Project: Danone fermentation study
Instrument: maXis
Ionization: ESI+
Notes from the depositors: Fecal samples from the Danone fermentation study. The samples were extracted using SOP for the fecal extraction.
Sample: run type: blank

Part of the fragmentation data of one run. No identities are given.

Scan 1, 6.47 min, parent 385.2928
mass/charge Relative
154.096 8
158.032 6
161.096 8
188.931 6
213.978 9
297.287 7
309.053 8
309.230 7
313.207 12
317.114 10
324.252 9
327.090 7
348.828 6
363.093 11
365.182 5
383.285 7
383.406 7
385.293 100

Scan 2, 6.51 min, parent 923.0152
mass/charge Relative
182.970 6
229.923 8
246.923 8
254.971 7
319.935 9
321.932 9
340.920 11
433.940 10
451.945 6
453.949 24
563.961 6
565.963 14
657.968 8
675.991 6
677.980 35
789.984 63
790.986 12
923.013 100

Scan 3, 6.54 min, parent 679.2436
mass/charge Relative
86.944 4
337.103 58
338.106 15
339.103 4
340.227 3
364.316 3
365.135 100
366.088 3
366.140 18
367.145 5
445.824 3
660.489 4
677.430 4

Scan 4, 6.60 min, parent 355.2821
mass/charge Relative
75.025 8
77.007 7
124.087 9
142.944 8
153.072 7
156.969 7
228.911 7
230.140 17
233.005 7
292.898 7
293.012 9
314.155 7
324.333 7
331.303 27
331.336 7
353.080 9
353.274 9
355.281 100

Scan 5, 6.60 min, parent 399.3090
mass/charge Relative
105.062 7
136.926 7
149.059 6
184.908 6
187.019 6
246.922 8
263.235 7
297.230 5
300.188 4
336.332 5
337.097 6
338.105 5
342.282 8
371.079 6
379.319 4
397.286 6
399.311 100

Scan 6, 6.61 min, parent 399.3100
mass/charge Relative
111.081 6
139.148 8
149.056 7
164.931 7
175.143 6
239.908 7
244.984 7
282.288 11
299.166 5
336.746 6
337.059 6
339.113 7
366.834 4
379.320 12
389.085 5
396.958 5
399.313 100

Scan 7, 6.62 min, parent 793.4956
mass/charge Relative
266.886 8
319.934 9
325.266 6
337.099 10
338.868 6
355.291 9
365.148 8
382.996 9
422.276 6
449.221 10
747.457 11
747.517 9
748.470 6
748.497 8
750.095 7
759.125 8
790.599 11
793.493 100

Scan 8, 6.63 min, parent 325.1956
mass/charge Relative
93.070 5
117.998 4
135.081 5
179.016 4
186.217 8
187.021 3
244.848 3
262.233 5
283.088 6
286.274 5
289.202 5
292.910 4
296.759 5
297.028 5
302.989 7
325.200 100

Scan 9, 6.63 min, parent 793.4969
mass/charge Relative
177.113 4
215.143 4
225.052 4
227.020 4
270.308 5
337.104 4
382.864 6
394.852 5
398.470 5
416.759 5
467.111 5
515.079 5
539.860 6
667.013 5
705.398 5
747.487 8
789.550 6
793.492 100

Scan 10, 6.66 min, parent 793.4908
mass/charge Relative
142.950 11
168.073 5
237.142 5
288.866 6
322.033 5
339.292 5
365.137 9
394.875 6
496.817 6
591.809 6
597.104 5
692.321 5
747.084 7
748.485 14
752.713 6
789.525 7
791.643 7
793.492 100

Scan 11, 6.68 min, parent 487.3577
mass/charge Relative
142.947 64
160.956 43
203.047 52
249.140 60
292.922 55
322.855 50
333.185 50
365.137 100
371.116 81
395.073 64
429.065 48
476.037 50

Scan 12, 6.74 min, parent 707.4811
mass/charge Relative
117.085 6
137.054 6
212.065 9
213.035 6
295.240 8
318.836 6
337.117 9
344.840 6
365.083 10
365.132 32
366.127 8
399.219 6
405.204 10
407.034 7
508.939 6
626.986 8
705.450 7
707.490 100
